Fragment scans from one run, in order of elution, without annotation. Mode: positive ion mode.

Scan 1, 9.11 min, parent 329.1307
- 311.1259 | 100
- 155.1063 | 30
- 293.2430 | 20

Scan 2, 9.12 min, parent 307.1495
- 289.1435 | 100
- 175.0382 | 13
- 271.1326 | 12
- 187.0392 | 6

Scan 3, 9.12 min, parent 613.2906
- 301.1436 | 100
- 595.2877 | 32
- 307.1537 | 25
- 289.1426 | 17
- 613.2986 | 17
- 317.1366 | 14
- 319.1528 | 12
- 577.2831 | 6

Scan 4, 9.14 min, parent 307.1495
- 289.1429 | 100
- 271.1331 | 16
- 175.0378 | 15
- 187.0388 | 6
- 189.0541 | 5
- 201.0535 | 4

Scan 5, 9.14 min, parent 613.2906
- 595.2905 | 100
- 186.2201 | 45
- 301.1419 | 42
- 289.1327 | 12
- 577.2728 | 9
- 335.1480 | 7
- 596.2853 | 7
- 341.3066 | 6
- 595.7958 | 5
- 596.2084 | 4
- 596.5469 | 4
- 381.2996 | 4

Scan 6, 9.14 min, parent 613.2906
- 301.1431 | 100
- 307.1519 | 28
- 595.2869 | 26
- 289.1418 | 14
- 596.2940 | 10
- 319.1513 | 10
- 577.2810 | 7
- 335.1476 | 6
- 302.1468 | 5
- 559.2683 | 5

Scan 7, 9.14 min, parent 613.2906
- 301.1425 | 100
- 317.1376 | 47
- 203.0332 | 44
- 289.1417 | 32
- 187.0397 | 14
- 299.1252 | 12
- 186.2191 | 11
- 217.0473 | 11
- 199.0353 | 10
- 283.1336 | 8
- 261.1521 | 8
- 215.0661 | 7
- 273.1458 | 7
- 271.1269 | 6

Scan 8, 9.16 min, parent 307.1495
- 289.1429 | 100
- 271.1327 | 17
- 175.0393 | 14
- 187.0391 | 6

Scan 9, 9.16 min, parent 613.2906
- 595.2883 | 100
- 186.2190 | 53
- 301.1438 | 27
- 317.1414 | 21
- 307.1527 | 19
- 580.3414 | 15
- 319.1559 | 12
- 610.2410 | 8
- 611.6078 | 7
- 595.3745 | 5
- 609.8484 | 5

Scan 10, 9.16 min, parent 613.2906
- 301.1427 | 100
- 595.2844 | 28
- 186.2203 | 15
- 307.1518 | 14
- 289.1436 | 14
- 319.1544 | 13
- 317.1370 | 12
- 613.2964 | 9
- 596.2912 | 6
- 577.2762 | 6
- 187.0359 | 4

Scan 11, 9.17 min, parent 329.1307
- 329.1350 | 100
- 311.1252 | 64
- 133.1006 | 31
- 76.0245 | 15
- 117.0743 | 10
- 75.0281 | 10
- 310.6822 | 9
- 281.1140 | 7
- 311.7431 | 4
- 242.0325 | 3

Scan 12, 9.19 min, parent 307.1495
- 289.1434 | 100
- 175.0387 | 21
- 271.1324 | 12
- 187.0408 | 6

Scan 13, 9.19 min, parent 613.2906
- 613.2988 | 100
- 595.2908 | 13
- 186.2215 | 10
- 301.1425 | 9
- 307.1523 | 5
- 582.3001 | 4
- 319.1520 | 3
- 203.0331 | 3
- 595.3243 | 2
- 577.4556 | 2
- 609.5754 | 1
- 597.6618 | 1

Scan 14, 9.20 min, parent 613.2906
- 301.1421 | 100
- 595.2842 | 23
- 307.1544 | 21
- 289.1430 | 17
- 186.2190 | 11
- 577.2823 | 8
- 319.1520 | 8
- 317.1379 | 6

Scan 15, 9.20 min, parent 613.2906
- 301.1431 | 100
- 317.1362 | 44
- 289.1438 | 21
- 203.0330 | 21
- 283.1285 | 17
- 261.1476 | 15
- 217.0489 | 15
- 186.2214 | 14
- 243.0642 | 10
- 187.0406 | 8
- 302.1459 | 7
- 277.1463 | 7
- 57.0682 | 7
- 231.0639 | 7

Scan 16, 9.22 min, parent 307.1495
- 289.1438 | 100
- 271.1322 | 19
- 187.0397 | 10
- 175.0392 | 10

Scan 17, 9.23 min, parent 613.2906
- 301.1419 | 100
- 317.1390 | 47
- 289.1418 | 40
- 203.0307 | 33
- 261.1487 | 20
- 217.0524 | 20
- 186.2235 | 12
- 271.1329 | 11
- 273.1512 | 11
- 222.9930 | 10
- 281.1140 | 9
- 283.1342 | 9
- 175.0396 | 9
- 204.0344 | 8

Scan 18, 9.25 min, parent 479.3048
- 433.3080 | 100
- 440.2060 | 13
- 123.0844 | 9

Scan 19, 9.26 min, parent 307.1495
- 289.1431 | 100
- 175.0394 | 18
- 271.1326 | 12
- 187.0377 | 7

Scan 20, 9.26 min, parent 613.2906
- 595.2931 | 100
- 186.2229 | 74
- 301.1437 | 72
- 289.1411 | 39
- 577.2668 | 36
- 390.7587 | 25
- 209.1299 | 8

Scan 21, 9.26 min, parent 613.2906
- 301.1423 | 100
- 307.1527 | 35
- 595.2916 | 32
- 186.2193 | 26
- 319.1544 | 17
- 577.2773 | 14
- 289.1417 | 12
- 320.1538 | 7
- 302.1456 | 7
- 289.1791 | 7
- 299.1254 | 5
- 187.1443 | 5
- 559.2634 | 5
- 261.1474 | 5

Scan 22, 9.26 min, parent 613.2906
- 301.1433 | 100
- 203.0335 | 70
- 317.1384 | 49
- 289.1430 | 48
- 261.1469 | 36
- 163.0383 | 18
- 215.0305 | 15
- 186.2162 | 14
- 217.0504 | 11
- 147.0439 | 9
- 201.0538 | 9
- 175.0391 | 9
- 559.2716 | 8
- 279.1602 | 7

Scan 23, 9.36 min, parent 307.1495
- 289.1430 | 100
- 271.1330 | 20
- 175.0391 | 13
- 187.0372 | 8
- 189.0548 | 5

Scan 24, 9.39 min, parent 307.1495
- 289.1431 | 100
- 175.0375 | 15
- 271.1315 | 11
- 261.1475 | 8
- 187.0391 | 5
- 201.0531 | 4

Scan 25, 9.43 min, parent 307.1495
- 289.1431 | 100
- 271.1329 | 12
- 175.0383 | 11
- 187.0378 | 7

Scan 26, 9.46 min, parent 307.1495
- 289.1427 | 100
- 271.1324 | 15
- 175.0386 | 11

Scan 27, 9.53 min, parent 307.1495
- 289.1433 | 100
- 271.1328 | 18
- 175.0391 | 14

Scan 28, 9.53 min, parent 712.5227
- 532.4721 | 100
- 694.5245 | 87
- 496.4489 | 53
- 514.4610 | 51
- 276.2669 | 16
- 238.2170 | 13
- 60.0431 | 11
- 533.4738 | 10
- 516.4755 | 9
- 468.4597 | 8
- 366.2989 | 8
- 262.2497 | 8
- 135.1139 | 7
- 233.2235 | 6

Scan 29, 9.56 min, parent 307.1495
- 289.1427 | 100
- 175.0383 | 19
- 271.1324 | 19
- 187.0400 | 7
- 201.0537 | 5

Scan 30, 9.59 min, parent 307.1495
- 289.1431 | 100
- 271.1305 | 13
- 175.0392 | 13
- 201.0536 | 4

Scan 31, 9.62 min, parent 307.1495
- 289.1438 | 100
- 271.1325 | 15
- 175.0380 | 11
- 189.0537 | 5

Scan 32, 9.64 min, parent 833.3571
- 833.3684 | 100
- 687.2389 | 15
- 789.3920 | 4
- 661.2535 | 3
- 828.5253 | 2
- 388.1125 | 1
- 657.8806 | 1
- 829.3314 | 1
- 618.4367 | 1
- 828.9631 | 1
- 829.7793 | 1
- 790.3948 | 1

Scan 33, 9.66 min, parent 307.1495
- 289.1426 | 100
- 175.0386 | 18
- 271.1341 | 16
- 189.0552 | 6

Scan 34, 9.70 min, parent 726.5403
- 708.5399 | 100
- 546.4865 | 84
- 528.4762 | 44
- 276.2683 | 24
- 510.4667 | 19
- 259.2398 | 15
- 366.2973 | 12
- 252.2310 | 11
- 530.4932 | 8
- 547.4895 | 8
- 709.5397 | 6
- 516.4691 | 6
- 294.2793 | 5
- 498.4693 | 5

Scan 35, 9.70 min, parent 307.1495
- 289.1430 | 100
- 271.1320 | 15
- 175.0383 | 15
- 187.0400 | 6

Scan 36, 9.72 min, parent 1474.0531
- 1474.0729 | 100
- 748.5325 | 78
- 749.5351 | 3

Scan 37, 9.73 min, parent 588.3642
- 408.3102 | 100
- 426.3201 | 43
- 570.3639 | 39

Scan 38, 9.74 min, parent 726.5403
- 708.5419 | 100
- 546.4883 | 85
- 528.4779 | 61
- 510.4654 | 25
- 276.2686 | 22
- 252.2330 | 18
- 366.3001 | 12
- 259.2413 | 12
- 530.4918 | 8
- 709.5443 | 5
- 348.2887 | 5
- 277.2513 | 5
- 308.2594 | 4
- 516.4789 | 4

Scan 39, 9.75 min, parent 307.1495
- 289.1436 | 100
- 271.1337 | 13
- 175.0391 | 10
- 187.0397 | 7

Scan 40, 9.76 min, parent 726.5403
- 546.4877 | 100
- 708.5395 | 99
- 528.4762 | 59
- 252.2318 | 24
- 276.2679 | 24
- 510.4651 | 22
- 366.2999 | 15
- 530.4934 | 13
- 259.2418 | 8
- 709.5450 | 7
- 294.2763 | 6
- 529.4782 | 5
- 308.2567 | 5
- 348.2889 | 4

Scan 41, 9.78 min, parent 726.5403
- 708.5400 | 100
- 546.4866 | 81
- 528.4758 | 60
- 510.4641 | 28
- 252.2317 | 16
- 366.2987 | 15
- 276.2690 | 15
- 259.2401 | 10
- 530.4901 | 8
- 348.2856 | 7
- 482.4724 | 6
- 277.2506 | 6
- 709.5443 | 5
- 547.4837 | 4

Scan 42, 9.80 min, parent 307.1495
- 289.1427 | 100
- 175.0394 | 20
- 271.1325 | 13

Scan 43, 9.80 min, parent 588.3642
- 408.3099 | 100
- 426.3203 | 66
- 570.3611 | 44
- 138.0925 | 6
- 588.3655 | 6
- 372.2898 | 5

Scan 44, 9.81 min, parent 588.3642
- 408.3102 | 100
- 390.2979 | 34
- 138.0909 | 27
- 570.3604 | 15
- 360.2874 | 12
- 372.2887 | 8
- 156.1020 | 7
- 374.2931 | 5
- 95.0465 | 5
- 344.2950 | 4

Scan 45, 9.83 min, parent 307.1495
- 289.1432 | 100
- 271.1324 | 23
- 175.0382 | 13
- 187.0379 | 6

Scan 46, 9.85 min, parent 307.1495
- 289.1429 | 100
- 175.0386 | 24
- 271.1320 | 17
- 187.0362 | 7
- 215.0691 | 6
- 229.0826 | 4

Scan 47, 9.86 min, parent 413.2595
- 301.1381 | 100
- 189.0140 | 29
- 313.2762 | 28
- 301.6759 | 7
- 126.0658 | 7
- 145.0973 | 6
- 109.0997 | 6

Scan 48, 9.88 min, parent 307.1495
- 289.1427 | 100
- 271.1320 | 13
- 175.0383 | 13
- 187.0398 | 6
- 189.0546 | 5

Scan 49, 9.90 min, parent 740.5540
- 722.5555 | 100
- 560.5004 | 60
- 542.4918 | 52
- 524.4777 | 20
- 276.2683 | 15
- 380.3171 | 11
- 266.2467 | 10
- 723.5602 | 7
- 544.5067 | 5
- 496.4876 | 4

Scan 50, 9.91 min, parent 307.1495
- 289.1431 | 100
- 175.0392 | 13
- 271.1328 | 13
- 215.0664 | 5
- 189.0548 | 4

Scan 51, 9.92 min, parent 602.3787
- 422.3251 | 100
- 440.3349 | 38
- 584.3768 | 38
- 423.3230 | 4

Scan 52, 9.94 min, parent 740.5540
- 722.5559 | 100
- 560.5063 | 84
- 542.4905 | 69
- 259.2415 | 36
- 544.5101 | 22
- 524.4805 | 17
- 126.1321 | 17
- 266.2509 | 16
- 276.2620 | 12
- 380.3163 | 11
- 252.2340 | 10
- 285.2606 | 10
- 525.4785 | 9
- 723.5536 | 7

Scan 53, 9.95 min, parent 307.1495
- 289.1429 | 100
- 271.1322 | 24
- 175.0383 | 12
- 187.0395 | 6

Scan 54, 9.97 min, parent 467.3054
- 467.3098 | 100
- 186.2202 | 14
- 449.2999 | 7
- 187.0734 | 5
- 165.0532 | 4
- 323.2289 | 2
- 423.3220 | 1

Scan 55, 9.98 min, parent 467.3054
- 467.3114 | 100
- 186.2234 | 28
- 272.0501 | 14
- 131.0856 | 11
- 449.3021 | 10
- 426.3362 | 8
- 390.2898 | 5
- 423.3285 | 4
- 421.0769 | 2

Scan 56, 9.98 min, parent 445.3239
- 427.3174 | 100
- 393.3120 | 68
- 381.3135 | 45
- 143.0813 | 42
- 343.2625 | 30
- 145.0987 | 27
- 417.3424 | 26
- 293.1895 | 25
- 241.1969 | 24
- 401.3095 | 24
- 259.1741 | 23
- 410.3112 | 22
- 317.2453 | 22
- 229.1192 | 21

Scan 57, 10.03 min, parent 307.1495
- 289.1424 | 100
- 175.0381 | 20
- 187.0364 | 11
- 271.1324 | 10

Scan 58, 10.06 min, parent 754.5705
- 736.5693 | 100
- 574.5173 | 59
- 556.5082 | 47
- 538.4953 | 16
- 276.2667 | 14
- 280.2625 | 7
- 259.2431 | 7
- 394.3290 | 6
- 557.5075 | 6
- 575.5208 | 6
- 737.5665 | 6
- 60.0432 | 5

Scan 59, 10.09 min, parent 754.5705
- 736.5713 | 100
- 574.5167 | 39
- 592.5295 | 13
- 737.5725 | 9
- 754.5817 | 8
- 556.5063 | 5

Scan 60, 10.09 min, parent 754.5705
- 574.5186 | 100
- 736.5717 | 95
- 556.5045 | 46
- 538.5001 | 23
- 276.2666 | 15
- 280.2657 | 13
- 394.3301 | 13
- 737.5768 | 11
- 558.5128 | 9
- 259.2442 | 7
- 277.2505 | 5
- 322.2694 | 5
- 526.4996 | 5
- 91.0528 | 5

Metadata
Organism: Penicillium atrosanguineum
MS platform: 6545 Q-TOF LC/MS
Study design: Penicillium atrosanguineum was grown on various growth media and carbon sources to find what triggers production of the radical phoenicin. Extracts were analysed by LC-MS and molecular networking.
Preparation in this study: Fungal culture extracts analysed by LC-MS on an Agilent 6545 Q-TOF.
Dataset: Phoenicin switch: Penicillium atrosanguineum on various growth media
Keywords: Penicillium, atrosanguineum, carbon-sources
Accession: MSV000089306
